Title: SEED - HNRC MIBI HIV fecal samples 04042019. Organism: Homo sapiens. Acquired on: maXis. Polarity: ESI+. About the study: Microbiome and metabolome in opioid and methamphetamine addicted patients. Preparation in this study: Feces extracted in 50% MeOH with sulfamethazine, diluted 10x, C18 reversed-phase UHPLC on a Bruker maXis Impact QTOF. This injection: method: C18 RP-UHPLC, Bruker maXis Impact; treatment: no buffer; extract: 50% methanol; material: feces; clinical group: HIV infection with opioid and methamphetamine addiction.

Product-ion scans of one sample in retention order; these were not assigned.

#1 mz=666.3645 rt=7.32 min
+++ (> 30 %)	666.3622
+ (≤ 10 %)	133.0840 165.0864 174.0579 277.2140 664.4213

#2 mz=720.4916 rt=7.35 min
+++ (> 30 %)	101.0588 277.2133 720.4886
++ (10–30 %)	102.0626 147.0809 165.0882 233.1860
+ (≤ 10 %)	90.9743 133.0833 149.0978 341.1919

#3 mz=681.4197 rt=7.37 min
+++ (> 30 %)	681.4186
+ (≤ 10 %)	101.0578 102.0619

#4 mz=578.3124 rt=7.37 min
+++ (> 30 %)	578.3121
+ (≤ 10 %)	177.1095 233.1889 277.2192 519.3336 520.3391 559.3830

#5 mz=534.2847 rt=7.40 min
+++ (> 30 %)	534.2858
+ (≤ 10 %)	121.0632 128.9505 457.3519 475.3083 531.3944

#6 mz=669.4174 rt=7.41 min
+++ (> 30 %)	667.4407 669.4203

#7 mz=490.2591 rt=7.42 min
+++ (> 30 %)	490.2584
++ (10–30 %)	487.3618
+ (≤ 10 %)	197.0486 431.2808 488.3669

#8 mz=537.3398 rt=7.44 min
+++ (> 30 %)	537.3391
++ (10–30 %)	535.3543
+ (≤ 10 %)	128.9511

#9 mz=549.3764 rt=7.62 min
+++ (> 30 %)	549.3754
++ (10–30 %)	127.0369 509.2839
+ (≤ 10 %)	112.0464 128.9505 144.0402 200.1018 215.0901

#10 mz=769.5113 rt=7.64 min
+++ (> 30 %)	769.5073
+ (≤ 10 %)	372.2463

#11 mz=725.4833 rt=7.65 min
+++ (> 30 %)	725.4835
+ (≤ 10 %)	372.2444

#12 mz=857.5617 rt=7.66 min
+++ (> 30 %)	857.5615
+ (≤ 10 %)	853.5929 854.5798

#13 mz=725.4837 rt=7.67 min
+++ (> 30 %)	725.4830

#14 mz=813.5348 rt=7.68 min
+++ (> 30 %)	813.5383
+ (≤ 10 %)	810.5587 811.5938

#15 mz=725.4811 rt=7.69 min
+++ (> 30 %)	725.4820

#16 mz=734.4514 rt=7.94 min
+++ (> 30 %)	734.4496
+ (≤ 10 %)	133.0825

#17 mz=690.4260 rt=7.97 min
+++ (> 30 %)	690.4244
+ (≤ 10 %)	133.0836 171.0642 177.0881 325.2076 552.5432

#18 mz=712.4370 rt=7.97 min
+++ (> 30 %)	712.4346
+ (≤ 10 %)	89.0566 128.9540

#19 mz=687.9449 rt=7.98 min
+++ (> 30 %)	133.0850 177.1077 213.0866 239.1064 264.9284

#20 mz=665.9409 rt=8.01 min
+++ (> 30 %)	89.0583 128.9526 177.0910 177.1148 455.2987

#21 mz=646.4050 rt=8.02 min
+++ (> 30 %)	646.4051
+ (≤ 10 %)	643.4158 644.0300 644.3935

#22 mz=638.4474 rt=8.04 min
+++ (> 30 %)	339.2688 414.3030 415.3076
++ (10–30 %)	161.1322 201.1645 215.1782 321.2612 340.2745
+ (≤ 10 %)	107.0842 128.9532 145.1023 158.0809 175.1494 177.1281 187.1490 189.1627 203.1429 229.1566 229.1948 252.1576 266.1727 416.3028

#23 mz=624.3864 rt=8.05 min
+++ (> 30 %)	622.0292
++ (10–30 %)	540.0070
+ (≤ 10 %)	477.9896 558.0170 624.3859

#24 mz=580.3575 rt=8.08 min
+++ (> 30 %)	580.3576
+ (≤ 10 %)	111.1150 128.9517 133.0853

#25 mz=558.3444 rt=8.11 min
+++ (> 30 %)	558.3444
+ (≤ 10 %)	80.9473 89.0571 124.9347 128.9527 142.9470 165.0853 185.9875 556.3497

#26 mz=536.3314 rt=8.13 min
+++ (> 30 %)	536.3339
++ (10–30 %)	120.9649 128.9508 164.0065
+ (≤ 10 %)	142.0254 282.2792 480.3548 497.2806

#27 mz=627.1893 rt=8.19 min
+++ (> 30 %)	278.0717 422.1663 423.1695
++ (10–30 %)	131.0835 280.0668 292.0885 424.1646 568.2054 624.0337 625.3914
+ (≤ 10 %)	143.0828 157.1008 279.0727 281.0730 294.0839 320.1033 380.1226 425.1688 524.2145 569.2056 570.2045

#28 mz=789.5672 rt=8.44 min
+++ (> 30 %)	787.5504 789.5664
+ (≤ 10 %)	395.2523 397.2701 415.2808 771.5444

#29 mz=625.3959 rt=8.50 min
+++ (> 30 %)	622.0287
++ (10–30 %)	540.0057 623.0328
+ (≤ 10 %)	475.9939 477.9875 558.0172 625.3932

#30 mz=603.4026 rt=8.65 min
+++ (> 30 %)	397.2716 603.4027
++ (10–30 %)	229.1189 398.2721
+ (≤ 10 %)	226.2515 230.1257 601.3748 601.8695

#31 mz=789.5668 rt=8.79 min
+++ (> 30 %)	789.5660
+ (≤ 10 %)	357.2676 358.2834 397.2732 398.2770 415.2780 416.2840 787.5485

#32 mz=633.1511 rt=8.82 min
+++ (> 30 %)	633.1494
++ (10–30 %)	355.0682 357.0664
+ (≤ 10 %)	73.0454 207.0294 223.0630 226.0390 266.9988 268.9950 270.9805 281.0529 283.0515 285.0093 286.0064 287.0060 299.0544 301.0614 343.0107 356.0730 358.0667 373.0946 630.3722

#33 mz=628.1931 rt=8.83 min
+++ (> 30 %)	355.0701 625.3945 626.3976
++ (10–30 %)	223.0608 225.0430 266.9980 281.0535 285.0098 299.0587 356.0682 357.0666 371.0962
+ (≤ 10 %)	73.0485 149.0407 207.0294 224.0672 282.0501 300.0598 341.0182 359.0261 360.0279 625.0341

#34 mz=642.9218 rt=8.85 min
+++ (> 30 %)	642.9307
++ (10–30 %)	184.8890 233.1858 451.2328 640.0825 640.4641

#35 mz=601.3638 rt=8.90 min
+++ (> 30 %)	601.3634
+ (≤ 10 %)	165.0910 233.1888 333.1955 451.2431 598.3993 598.4540 598.9022 599.3665 599.4694

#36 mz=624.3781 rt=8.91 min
+++ (> 30 %)	622.0295
++ (10–30 %)	540.0051
+ (≤ 10 %)	477.9876 558.0173

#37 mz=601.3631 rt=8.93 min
+++ (> 30 %)	601.3640
+ (≤ 10 %)	120.9620 284.8128 598.4500 599.4612

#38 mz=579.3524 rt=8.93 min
+++ (> 30 %)	579.3510
+ (≤ 10 %)	80.9462 121.0623 240.2644 463.3630 523.2780 543.4744 559.4753

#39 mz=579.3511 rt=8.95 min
+++ (> 30 %)	579.3494
+ (≤ 10 %)	109.0990 121.0626 163.1141 184.8864 233.1889 240.2687 242.8453 277.2202 346.7947 390.3393 407.2061

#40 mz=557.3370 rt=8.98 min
+++ (> 30 %)	557.3370
+ (≤ 10 %)	80.9476 119.0821 184.8881 196.8651 284.8144

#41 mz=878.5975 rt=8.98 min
+++ (> 30 %)	878.6003
+ (≤ 10 %)	254.2097 536.4976

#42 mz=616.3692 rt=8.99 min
+++ (> 30 %)	337.2329 475.9956 477.9872 540.0068 558.0216
++ (10–30 %)	289.9469 338.2402 346.7823 351.9602 353.9440 393.9669 413.9696 415.9794 455.9901 616.3729
+ (≤ 10 %)	329.9558

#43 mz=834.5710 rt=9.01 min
+++ (> 30 %)	834.5720
+ (≤ 10 %)	833.6309 834.4205

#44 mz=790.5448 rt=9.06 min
+++ (> 30 %)	790.5460

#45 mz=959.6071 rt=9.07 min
+++ (> 30 %)	959.6093
+ (≤ 10 %)	956.6529

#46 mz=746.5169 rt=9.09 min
+++ (> 30 %)	746.5192
+ (≤ 10 %)	746.3544

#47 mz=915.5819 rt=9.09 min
+++ (> 30 %)	915.5831
+ (≤ 10 %)	268.2704 752.5403

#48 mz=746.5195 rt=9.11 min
+++ (> 30 %)	746.5178
+ (≤ 10 %)	164.9205 240.2658 414.2968

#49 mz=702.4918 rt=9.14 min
+++ (> 30 %)	702.4933
+ (≤ 10 %)	282.2907 449.2934

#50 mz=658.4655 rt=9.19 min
+++ (> 30 %)	658.4669
+ (≤ 10 %)	90.9753 184.8882 266.2472 346.7884 380.3350 527.4822 599.4697 619.4411 621.4362 655.4807

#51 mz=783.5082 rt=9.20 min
+++ (> 30 %)	783.5033
+ (≤ 10 %)	277.2110 284.8174 464.2963 524.5039 619.4905 780.5209 781.5468

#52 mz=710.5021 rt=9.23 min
+++ (> 30 %)	309.2573 710.4987
++ (10–30 %)	262.2518 310.2623 337.2528 355.2625 516.4747
+ (≤ 10 %)	147.1194 149.1302 218.0443 240.2675 241.1922 245.1478 282.2895 283.2943 338.2560 342.7735 356.2722 430.2942 534.4903 694.5784 708.6022

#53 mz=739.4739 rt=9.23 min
+++ (> 30 %)	739.4751
++ (10–30 %)	736.5405 737.5372
+ (≤ 10 %)	342.7669 346.7922

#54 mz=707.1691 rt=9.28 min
+++ (> 30 %)	707.1703
+ (≤ 10 %)	149.0441 223.0645 224.0613 245.1513 266.9976 268.9955 281.0467 299.0628 301.0645 309.2566 342.0186 355.0723 356.0664 357.0653 358.0714 359.0243 359.0739 362.0265 371.1032 373.0912 431.0864

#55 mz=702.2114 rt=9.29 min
+++ (> 30 %)	281.0509 355.0677
++ (10–30 %)	149.0429 223.0635 224.0619 225.0361 225.0559 266.9965 285.0117 299.0584 341.0169 356.0681 357.0672 359.0262 360.0331 371.1010 429.0924 430.0879
+ (≤ 10 %)	282.0514 300.0652 343.0108 445.1207

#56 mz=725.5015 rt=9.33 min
+++ (> 30 %)	725.4966
+ (≤ 10 %)	184.8850 255.2093 581.5492 581.5807 668.5689 723.4719

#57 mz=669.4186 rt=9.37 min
+++ (> 30 %)	669.4190
+ (≤ 10 %)	80.9467 161.1235 242.8463 283.2602 309.2516 311.2938 337.2547 341.0263 355.2645

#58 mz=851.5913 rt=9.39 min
+++ (> 30 %)	851.5881
+ (≤ 10 %)	227.1998 284.8046 808.0114

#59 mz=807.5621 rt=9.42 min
+++ (> 30 %)	807.5601
+ (≤ 10 %)	184.8889 227.2000 228.2019 279.2285 284.8218 803.8863 804.2266 804.5155 805.6069

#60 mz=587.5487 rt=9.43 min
+++ (> 30 %)	587.5483
+ (≤ 10 %)	184.8888 185.8899
